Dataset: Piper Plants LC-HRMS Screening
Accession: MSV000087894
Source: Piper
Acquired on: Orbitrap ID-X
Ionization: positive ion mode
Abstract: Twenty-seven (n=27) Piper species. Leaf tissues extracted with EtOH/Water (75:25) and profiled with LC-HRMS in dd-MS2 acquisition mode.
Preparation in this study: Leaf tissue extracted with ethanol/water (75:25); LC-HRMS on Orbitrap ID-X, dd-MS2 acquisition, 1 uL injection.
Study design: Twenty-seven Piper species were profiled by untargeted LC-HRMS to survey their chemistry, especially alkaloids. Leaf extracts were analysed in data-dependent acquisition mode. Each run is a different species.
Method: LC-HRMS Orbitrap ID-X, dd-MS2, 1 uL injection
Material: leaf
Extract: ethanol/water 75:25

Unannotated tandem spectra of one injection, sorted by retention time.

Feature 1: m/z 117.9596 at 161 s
**> 25 %** 58.0654 / 59.0732
**≤ 5 %** 76.9333

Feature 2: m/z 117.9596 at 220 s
**> 25 %** 58.0650 / 59.0728

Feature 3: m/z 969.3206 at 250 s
**> 25 %** 969.3208 / 675.2276
**5–25 %** 317.0849 / 441.1365 / 310.9657 / 799.4441 / 398.2295 / 442.4229 / 135.9013 / 111.8478 / 106.8523 / 101.0731

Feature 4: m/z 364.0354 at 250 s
**> 25 %** 217.0191
**5–25 %** 191.0027 / 130.9665 / 218.9981 / 235.0299 / 209.0133 / 220.0061 / 132.9822 / 131.9745 / 179.9871 / 163.9921 / 203.0021 / 217.9911 / 165.9707 / 189.0240 / 225.0074 / 166.0083 / 114.9720 / 106.9651

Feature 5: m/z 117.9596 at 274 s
**> 25 %** 58.0650 / 59.0728

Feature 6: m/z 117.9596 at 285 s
**> 25 %** 58.0650 / 59.0728

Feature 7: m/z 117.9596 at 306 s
**> 25 %** 58.0650 / 59.0728

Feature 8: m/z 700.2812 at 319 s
**> 25 %** 205.0892 / 175.0784 / 137.0617 / 173.0626 / 217.0896 / 97.0297 / 187.0785 / 167.0730 / 115.0406
**5–25 %** 87.0452 / 85.0295 / 247.1004 / 145.0670 / 353.1448 / 300.1047 / 143.0515 / 321.1160 / 341.1448 / 190.0650 / 301.1113 / 235.0988 / 203.0721 / 261.0944 / 189.0934 / 293.1200 / 81.0342 / 289.0912 / 133.0511 / 145.0530 / 205.0668
**≤ 5 %** 161.0610 / 371.1518 / 241.0925 / 337.9124 / 160.0534

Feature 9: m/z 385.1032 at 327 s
**> 25 %** 162.0551 / 180.0660
**5–25 %** 201.0551 / 178.0499 / 163.0398 / 135.0446 / 134.0605 / 339.6735 / 101.8692 / 278.2384
**≤ 5 %** 79.0806

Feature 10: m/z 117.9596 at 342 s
**> 25 %** 58.0650 / 59.0728

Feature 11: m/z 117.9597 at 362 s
**> 25 %** 58.0650 / 59.0728

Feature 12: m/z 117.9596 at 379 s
**> 25 %** 58.0651 / 59.0729

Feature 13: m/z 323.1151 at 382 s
**> 25 %** 174.0526
**5–25 %** 105.0116 / 172.0572 / 149.7785
**≤ 5 %** 132.6210 / 183.3047 / 123.7551

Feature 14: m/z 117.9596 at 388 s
**> 25 %** 58.0650 / 59.0728

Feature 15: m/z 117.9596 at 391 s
**> 25 %** 58.0654 / 59.0732

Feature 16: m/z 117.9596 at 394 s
**> 25 %** 58.0654 / 59.0732

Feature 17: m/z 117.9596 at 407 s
**> 25 %** 58.0650 / 59.0728

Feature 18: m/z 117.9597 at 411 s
**> 25 %** 58.0650 / 59.0728

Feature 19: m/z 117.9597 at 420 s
**> 25 %** 58.0650 / 59.0728

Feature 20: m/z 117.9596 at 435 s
**> 25 %** 58.0649 / 59.0728

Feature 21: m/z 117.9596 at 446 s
**> 25 %** 58.0650 / 59.0728

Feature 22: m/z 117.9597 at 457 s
**> 25 %** 58.0650 / 59.0728

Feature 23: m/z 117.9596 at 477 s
**> 25 %** 58.0650 / 59.0729

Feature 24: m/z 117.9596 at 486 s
**> 25 %** 58.0654 / 59.0732

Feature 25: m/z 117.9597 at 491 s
**> 25 %** 58.0650 / 59.0728

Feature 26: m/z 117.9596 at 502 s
**> 25 %** 58.0654 / 59.0732

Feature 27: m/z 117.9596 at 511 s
**> 25 %** 58.0654 / 59.0732
**5–25 %** 95.0497

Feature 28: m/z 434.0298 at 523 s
**> 25 %** 105.0333 / 81.0333
**5–25 %** 177.0550 / 253.9865 / 181.9668 / 191.9861 / 194.9747 / 293.8026 / 145.0284

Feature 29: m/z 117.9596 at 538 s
**> 25 %** 58.0650 / 59.0728

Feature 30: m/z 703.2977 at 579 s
**> 25 %** 657.2671 / 658.2745 / 685.2983 / 497.1904 / 556.2054 / 630.2427 / 557.2123
**5–25 %** 629.2350 / 659.2758 / 633.2651 / 644.2611
**≤ 5 %** 569.2096 / 483.1752 / 627.2534 / 469.1547 / 585.2444

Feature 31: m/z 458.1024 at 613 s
**> 25 %** 175.1117 / 191.1065 / 206.1300
**5–25 %** 138.0674
**≤ 5 %** 248.0488 / 178.0982

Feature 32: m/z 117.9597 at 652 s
**> 25 %** 58.0650 / 59.0728

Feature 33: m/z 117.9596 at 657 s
**> 25 %** 58.0650 / 59.0728
**≤ 5 %** 95.0489

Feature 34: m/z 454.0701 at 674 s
**> 25 %** 383.0753 / 135.0440 / 307.0971 / 187.0753 / 277.0867
**5–25 %** 249.0914 / 254.0945 / 382.0695 / 290.0913 / 368.0480 / 369.0446 / 322.1197 / 353.0647 / 320.1050 / 393.0428 / 355.0409 / 321.1119 / 327.0126 / 149.0599 / 351.0448 / 292.1062 / 372.0316 / 289.0863 / 279.1018 / 261.0925 / 353.0139 / 382.9856 / 281.0811 / 253.0854 / 193.0863 / 305.0820 / 354.0231 / 381.0547 / 338.9931 / 291.1020 / 181.0861

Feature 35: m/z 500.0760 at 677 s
**> 25 %** 219.1019 / 191.0703 / 204.0781 / 206.0939 / 149.0596 / 192.0781 / 135.0439
**5–25 %** 187.0755 / 217.0857 / 339.1232 / 311.0916 / 307.0979 / 323.1287 / 354.1466 / 232.1099 / 163.0752 / 313.1076 / 173.0599 / 203.0705 / 159.0804 / 393.0427 / 281.0807 / 148.0515 / 205.0875 / 282.0903 / 321.1121 / 279.1021
**≤ 5 %** 191.1060 / 308.1053 / 326.1162 / 167.0702 / 189.0898 / 325.1067 / 254.0941 / 311.1281 / 439.0491

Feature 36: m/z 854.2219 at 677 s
**> 25 %** 281.0116 / 237.0215 / 219.1021 / 253.0158
**5–25 %** 395.0546 / 149.0593 / 282.0858 / 393.0413 / 394.0442 / 441.0483 / 396.0616 / 410.0717 / 206.0944 / 409.0683 / 314.1104 / 408.0671 / 427.0838 / 220.1059 / 187.0750 / 323.1276 / 467.0566 / 262.3128 / 439.0474 / 283.0888 / 322.1172 / 399.0103 / 183.0974 / 794.3252 / 205.0827 / 378.7305 / 150.0629 / 308.1008 / 354.7758 / 135.0438 / 188.0781 / 157.8795

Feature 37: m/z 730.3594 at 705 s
**> 25 %** 219.1054 / 151.0777 / 135.0462 / 235.1371 / 151.0411 / 179.1093 / 163.0777 / 217.1261 / 149.0618 / 167.0730 / 201.0941 / 165.0936
**5–25 %** 339.1636 / 149.0253 / 139.0770 / 195.1047 / 357.1763 / 175.0767 / 202.1002 / 165.0574 / 105.0708 / 477.7755 / 472.1169

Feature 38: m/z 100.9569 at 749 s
**> 25 %** 59.0602 / 60.0442

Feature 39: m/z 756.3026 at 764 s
**> 25 %** 547.2353 / 184.0737 / 607.2565
**5–25 %** 575.2298 / 519.2347 / 412.1642 / 515.2121 / 454.1769 / 589.2404 / 472.1861 / 386.1870 / 557.2213
**≤ 5 %** 529.2310 / 502.2010 / 489.2283 / 385.1779 / 430.1757 / 531.2394 / 86.0963

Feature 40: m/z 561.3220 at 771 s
**> 25 %** 163.0754 / 165.0551
**5–25 %** 177.0549 / 137.0596 / 135.0436 / 165.0906 / 367.0778 / 147.0442 / 147.1174 / 201.0909 / 177.0930 / 125.1681 / 105.0691
**≤ 5 %** 109.8636
